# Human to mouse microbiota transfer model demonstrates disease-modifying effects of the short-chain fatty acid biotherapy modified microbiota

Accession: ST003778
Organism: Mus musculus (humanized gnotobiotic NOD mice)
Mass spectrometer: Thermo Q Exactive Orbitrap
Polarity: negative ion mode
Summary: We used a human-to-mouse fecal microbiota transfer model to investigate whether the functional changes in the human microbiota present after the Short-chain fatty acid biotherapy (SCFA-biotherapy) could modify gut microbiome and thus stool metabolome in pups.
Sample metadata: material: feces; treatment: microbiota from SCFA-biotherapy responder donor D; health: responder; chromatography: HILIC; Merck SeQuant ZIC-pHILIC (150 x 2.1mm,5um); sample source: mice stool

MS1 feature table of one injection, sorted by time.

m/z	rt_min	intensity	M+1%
225.0072	8.09	4.0e5	-
190.0844	8.10	2.0e6	-
184.1091	8.10	1.6e6	-
361.1288	8.10	9.7e5	-
312.1275	8.10	5.6e5	-
233.1393	8.10	4.7e5	-
337.1400	8.10	4.2e5	-
277.0359	8.10	3.8e5	-
313.1409	8.10	3.6e5	-
227.0672	8.12	1.8e6	-
123.9019	8.12	1.2e6	-
131.0371	8.12	9.4e5	-
439.1709	8.12	8.1e5	-
421.1838	8.12	5.8e5	-
275.0919	8.12	4.8e5	-
343.1508	8.12	4.7e5	-
615.3912	8.12	4.3e5	-
728.1496	8.12	3.1e5	-
430.1836	8.12	3.1e5	-
263.0229	8.12	3.0e5	-
333.0285	8.13	7.1e5	-
256.2362	8.13	6.1e5	-
205.0352	8.13	5.8e5	-
154.9808	8.13	4.8e5	-
135.0449	8.13	4.0e5	-
302.0871	8.13	3.0e5	-
111.0199	8.15	2.4e6	-
318.1668	8.15	1.9e6	-
210.0160	8.15	1.0e6	-
353.0872	8.15	5.2e5	-
300.0724	8.15	4.7e5	-
676.3916	8.15	4.5e5	-
252.0255	8.15	4.2e5	-
175.0247	8.16	2.5e6	-
245.0123	8.16	7.4e5	-
216.0597	8.16	6.0e5	-
326.0883	8.16	5.5e5	-
351.1815	8.16	5.3e5	-
187.0804	8.16	3.4e5	-
118.9807	8.16	3.3e5	-
157.0140	8.16	3.2e5	-
210.0882	8.18	1.3e6	-
169.0617	8.18	1.2e6	-
237.0990	8.18	1.0e6	-
303.0877	8.18	5.3e5	-
325.1406	8.18	4.2e5	-
412.1536	8.18	4.1e5	-
301.1657	8.18	4.1e5	-
454.1933	8.18	3.5e5	-
363.5728	8.18	3.0e5	-
218.0127	8.19	1.5e6	-
614.3914	8.19	1.2e6	-
251.0230	8.19	1.0e6	-
166.0536	8.19	6.4e5	-
152.0716	8.19	4.2e5	-
226.1084	8.19	3.4e5	-
143.0768	8.19	3.1e5	-
311.1243	8.21	3.1e6	-
202.0717	8.21	1.8e6	-
255.0880	8.21	1.7e6	-
675.3887	8.21	1.3e6	-
201.0879	8.21	1.2e6	-
247.0610	8.21	5.9e5	-
331.0830	8.21	5.1e5	-
311.1048	8.21	4.7e5	-
282.0974	8.21	4.4e5	-
321.1445	8.21	4.2e5	-
300.1214	8.21	3.6e5	-
319.1699	8.21	3.0e5	-
153.0667	8.22	8.3e5	-
267.0181	8.22	3.8e5	-
382.1956	8.22	3.1e5	-
334.1376	8.24	1.2e6	-
168.0301	8.24	5.2e5	-
619.1272	8.24	3.3e5	-
214.0719	8.25	2.2e6	-
251.1133	8.25	1.5e6	30
167.0346	8.25	1.2e6	-
222.1247	8.25	1.0e6	-
209.0818	8.25	6.1e5	-
286.1290	8.25	4.4e5	-
376.0703	8.25	3.9e5	-
158.1185	8.25	3.9e5	-
205.0174	8.25	3.8e5	-
220.0283	8.25	3.7e5	-
633.2933	8.25	3.1e5	-
280.2362	8.27	1.0e6	-
260.0771	8.27	5.5e5	-
378.1184	8.27	4.8e5	-
278.1146	8.28	1.0e6	-
109.0293	8.28	3.8e5	-
493.0984	8.28	3.0e5	-
145.0141	8.30	3.1e6	-
211.0279	8.30	2.5e6	-
399.0822	8.30	5.9e5	-
503.2318	8.30	4.7e5	-
265.1445	8.30	4.0e5	-
304.1038	8.30	3.6e5	-
260.9590	8.31	9.7e5	-
358.1224	8.31	5.2e5	-
313.0924	8.31	4.2e5	-
349.1615	8.31	3.9e5	-
288.0810	8.31	3.2e5	-
292.0837	8.31	3.0e5	-
258.9610	8.33	9.7e5	-
379.1761	8.33	7.6e5	-
176.0752	8.33	5.9e5	-
170.0458	8.33	5.6e5	-
234.0770	8.33	4.6e5	-
126.0671	8.33	4.6e5	-
127.0035	8.33	4.0e5	-
152.0352	8.33	3.8e5	-
372.2133	8.34	6.3e5	-
301.1406	8.34	5.9e5	-
163.0069	8.34	5.1e5	-
371.0614	8.34	4.8e5	-
327.1080	8.34	3.8e5	-
336.1087	8.34	3.7e5	-
185.6032	8.34	3.5e5	-
253.2172	8.34	3.4e5	-
357.1186	8.36	2.5e6	-
271.0940	8.36	5.4e5	-
580.1375	8.36	4.9e5	-
226.0179	8.36	4.1e5	-
165.0438	8.36	3.3e5	-
233.0123	8.36	3.2e5	-
141.0193	8.38	2.3e6	-
449.1301	8.38	6.3e5	-
131.0713	8.38	5.1e5	-
226.0484	8.38	3.3e5	-
413.1596	8.38	3.2e5	-
186.0410	8.39	4.3e5	-
271.1304	8.39	3.9e5	-
355.1503	8.39	3.0e5	-
258.1452	8.41	3.1e6	13
289.0641	8.41	2.5e6	29
103.0399	8.41	7.5e5	-
171.5877	8.41	3.8e5	-
226.0824	8.41	3.6e5	-
359.1141	8.42	6.7e5	-
227.0230	8.42	6.4e5	-
265.1194	8.42	3.5e5	-
258.0981	8.44	1.7e6	-
315.1676	8.44	9.3e5	-
440.1494	8.44	5.2e5	-
167.0604	8.44	4.9e5	-
169.0142	8.44	4.9e5	-
314.1367	8.44	4.2e5	-
167.0460	8.44	3.3e5	-
169.0981	8.44	3.1e5	-
399.1009	8.45	2.6e6	16
201.0404	8.45	2.0e6	-
160.0614	8.45	1.6e6	-
579.1347	8.45	1.6e6	-
300.1081	8.45	3.8e5	-
539.1537	8.45	3.5e5	-
216.0511	8.47	1.9e6	-
235.0820	8.47	1.4e6	-
349.0231	8.47	5.4e5	-
398.1387	8.47	3.8e5	-
237.0767	8.47	3.7e5	-
280.1186	8.47	3.3e5	-
384.1296	8.47	2.9e5	-
178.0408	8.48	5.7e5	-
463.0876	8.48	3.9e5	-
283.5657	8.50	1.6e6	25
136.9913	8.50	7.6e5	-
399.2721	8.50	3.3e5	-
308.0768	8.50	3.1e5	-
124.0402	8.51	2.5e6	-
251.0560	8.53	2.6e6	11
192.0665	8.53	6.8e5	-
158.0457	8.53	6.8e5	-
178.0509	8.53	5.6e5	-
303.1087	8.53	5.4e5	-
111.0087	8.53	4.7e5	-
126.0559	8.53	4.6e5	-
222.9917	8.53	4.4e5	-
197.0124	8.53	3.5e5	-
569.1397	8.53	3.2e5	-
320.1304	8.53	3.2e5	-
356.0925	8.54	7.7e5	-
399.0609	8.54	6.9e5	-
563.1513	8.54	6.8e5	-
248.0785	8.54	6.7e5	-
125.8997	8.54	6.7e5	-
220.0284	8.54	4.7e5	-
436.1820	8.54	3.6e5	-
190.0728	8.56	1.8e6	-
378.1659	8.56	4.8e5	-
159.0662	8.56	3.2e5	-
291.0721	8.56	3.0e5	-
173.0530	8.57	1.7e6	25
133.0582	8.57	1.3e6	-
206.9968	8.59	8.4e5	-
345.1777	8.59	7.9e5	-
221.0126	8.59	6.5e5	-
402.1117	8.59	4.3e5	-
132.0665	8.59	4.3e5	-
343.0820	8.59	3.2e5	-
112.0402	8.60	6.2e5	-
287.1256	8.60	6.1e5	-
172.0332	8.60	6.0e5	-
164.0716	8.60	5.4e5	-
200.0644	8.60	5.3e5	-
278.0883	8.60	5.0e5	-
155.0713	8.60	4.6e5	-
219.0065	8.60	4.0e5	-
262.1193	8.60	3.3e5	-
193.0174	8.62	6.8e5	-
375.1301	8.62	5.7e5	-
219.0877	8.62	5.3e5	-
231.0984	8.62	4.6e5	-
290.0674	8.62	4.2e5	-
413.1581	8.62	4.1e5	-
321.0283	8.62	3.5e5	-
248.1036	8.63	1.3e6	-
198.0407	8.63	6.4e5	-
288.0558	8.63	3.8e5	-
298.1055	8.63	3.2e5	-
401.1084	8.65	1.8e6	-
381.1304	8.65	3.1e5	-
125.0243	8.66	3.0e6	-
219.1067	8.66	1.1e6	-
166.0536	8.68	8.1e5	-
209.1183	8.68	4.1e5	-
174.0424	8.68	3.8e5	-
365.1962	8.68	3.1e5	-
367.1251	8.69	4.4e5	-
288.0814	8.69	4.1e5	-
317.1142	8.69	3.6e5	-
384.0965	8.69	3.0e5	-
313.1406	8.69	3.0e5	-
244.1298	8.71	2.9e6	-
202.1083	8.71	2.9e6	13
269.1395	8.71	2.2e6	19
134.0471	8.71	2.1e6	-
142.0508	8.71	1.7e6	-
163.0399	8.71	1.7e6	-
139.0399	8.71	1.6e6	-
218.0669	8.71	1.5e6	-
128.0352	8.71	1.5e6	-
298.0925	8.71	9.2e5	-
134.0660	8.71	6.6e5	-
350.1460	8.71	5.2e5	-
308.1257	8.71	4.5e5	-
171.0775	8.71	4.0e5	-
162.0771	8.71	3.5e5	-
301.0563	8.71	3.0e5	-
228.0513	8.71	3.0e5	-
282.0605	8.71	3.0e5	-
270.1100	8.72	1.4e6	-
266.0896	8.72	4.8e5	-
140.0352	8.72	4.7e5	-
493.0980	8.72	3.4e5	-
191.0018	8.74	2.9e6	-
221.0932	8.74	1.2e6	-
117.0192	8.74	3.9e5	-
351.1555	8.74	3.4e5	-
284.0779	8.74	3.4e5	-
173.0818	8.74	3.2e5	-
123.0086	8.74	2.9e5	-
186.0230	8.74	2.9e5	-
371.2659	8.75	6.2e5	-
306.1202	8.75	4.9e5	-
185.0566	8.75	4.7e5	-
238.0358	8.75	3.4e5	-
215.0672	8.77	8.8e5	-
328.0704	8.77	8.2e5	-
182.0821	8.77	5.0e5	-
739.4959	8.77	3.7e5	-
390.1690	8.77	2.9e5	-
162.0559	8.78	1.0e6	-
225.1132	8.78	3.7e5	-
654.3005	8.78	3.7e5	-
296.0773	8.78	3.3e5	-
431.1187	8.80	3.1e6	-
331.1021	8.80	1.1e6	-
157.0868	8.80	8.6e5	-
349.0922	8.80	6.7e5	-
215.1288	8.80	6.1e5	-
272.1137	8.80	5.7e5	-
257.0784	8.80	5.4e5	-
530.2366	8.80	3.7e5	-
227.1036	8.80	3.1e5	-
383.1272	8.80	2.9e5	-
276.1095	8.81	1.3e6	-
153.0392	8.81	6.7e5	-
131.0348	8.81	5.1e5	-
161.0635	8.81	3.0e5	-
359.1466	8.81	2.9e5	-
270.0978	8.83	1.7e6	-
175.0247	8.83	1.5e6	-
331.1497	8.83	5.3e5	-
108.0215	8.83	4.6e5	-
443.1773	8.83	3.9e5	-
251.1033	8.83	3.5e5	-
304.0837	8.83	3.2e5	-
222.5985	8.83	3.1e5	-
125.0355	8.83	2.9e5	-
372.1884	8.84	4.2e5	-
161.0345	8.84	4.1e5	-
116.0174	8.84	3.9e5	-
465.1515	8.84	3.4e5	-
368.0987	8.84	3.2e5	-
179.0824	8.84	3.2e5	-
347.1452	8.86	1.3e6	-
359.1711	8.86	7.1e5	-
432.1221	8.86	6.5e5	-
274.1409	8.86	6.5e5	-
430.1823	8.86	5.0e5	-
547.2729	8.86	3.1e5	-
174.0770	8.87	1.9e6	-
181.0176	8.87	1.7e6	-
99.0449	8.87	9.4e5	-
219.0510	8.87	8.4e5	-
230.0664	8.87	6.4e5	-
299.1244	8.87	5.5e5	-
213.1243	8.87	4.9e5	-
203.0670	8.87	4.1e5	-
182.9968	8.87	3.7e5	-
470.1884	8.87	3.7e5	-
170.0821	8.87	3.3e5	-
160.0073	8.89	1.7e6	-
119.0501	8.89	1.4e6	-
202.0290	8.89	1.2e6	-
255.0985	8.89	1.1e6	-
108.0453	8.89	7.9e5	-
222.0440	8.89	6.9e5	-
355.1494	8.89	6.5e5	-
205.0174	8.89	5.8e5	-
160.0401	8.89	4.5e5	-
307.1032	8.89	4.4e5	-
168.0665	8.91	2.4e6	13
121.0657	8.91	1.7e6	-
290.0969	8.91	6.5e5	-
354.1188	8.91	4.0e5	-
353.1345	8.91	3.6e5	-
338.0899	8.91	3.0e5	-
113.0243	8.92	2.6e6	-
316.1034	8.92	3.9e5	-
392.1458	8.92	3.3e5	-
317.1968	8.92	3.2e5	-
281.0661	8.94	8.2e5	-
161.0315	8.94	4.9e5	-
164.0645	8.94	4.6e5	-
197.0565	8.94	4.2e5	-
329.1141	8.94	3.4e5	-
637.1401	8.94	3.2e5	-
157.0141	8.95	2.5e6	-
227.0027	8.95	2.4e6	-
398.1389	8.95	5.9e5	-
298.1053	8.95	5.7e5	-
224.9843	8.95	4.6e5	-
198.0228	8.95	3.9e5	-
430.1345	8.95	3.3e5	-
677.3419	8.95	2.9e5	-
155.0349	8.97	1.5e6	-
207.1025	8.97	9.9e5	-
203.0927	8.97	5.1e5	-
158.0949	8.97	3.6e5	-
236.0790	8.97	3.2e5	-
130.0508	8.98	1.3e6	-
144.0301	8.98	1.2e6	-
282.1096	8.98	1.1e6	-
235.1190	8.98	4.2e5	-
165.0304	8.98	3.7e5	-
264.0181	9.00	5.9e5	-
273.1340	9.00	4.7e5	-
378.1647	9.00	4.5e5	-
258.1558	9.00	4.3e5	-
379.1654	9.00	3.6e5	-
329.0873	9.00	3.2e5	-
210.0878	9.00	3.2e5	-
203.0383	9.00	3.0e5	-
145.0657	9.01	1.4e6	-
214.0957	9.01	3.8e5	-
517.3161	9.01	3.6e5	-
137.0243	9.01	3.5e5	-
254.1147	9.01	3.4e5	-
105.0555	9.01	3.1e5	-
421.1599	9.01	3.1e5	-
394.1133	9.01	3.1e5	-
109.0293	9.03	1.6e6	-
141.0556	9.03	1.1e6	-
150.0558	9.03	7.6e5	-
217.0355	9.03	4.9e5	-
376.1520	9.03	4.6e5	-
443.1249	9.03	4.6e5	-
150.0420	9.03	4.1e5	-
148.0696	9.03	3.5e5	-
739.4954	9.03	3.1e5	-
186.0404	9.03	3.0e5	-
413.1078	9.03	3.0e5	-
223.1339	9.04	5.9e5	-
318.0660	9.04	4.3e5	-
266.0667	9.06	3.9e5	-
242.0126	9.06	3.4e5	-
359.1242	9.06	3.4e5	-
184.0437	9.07	1.5e6	-
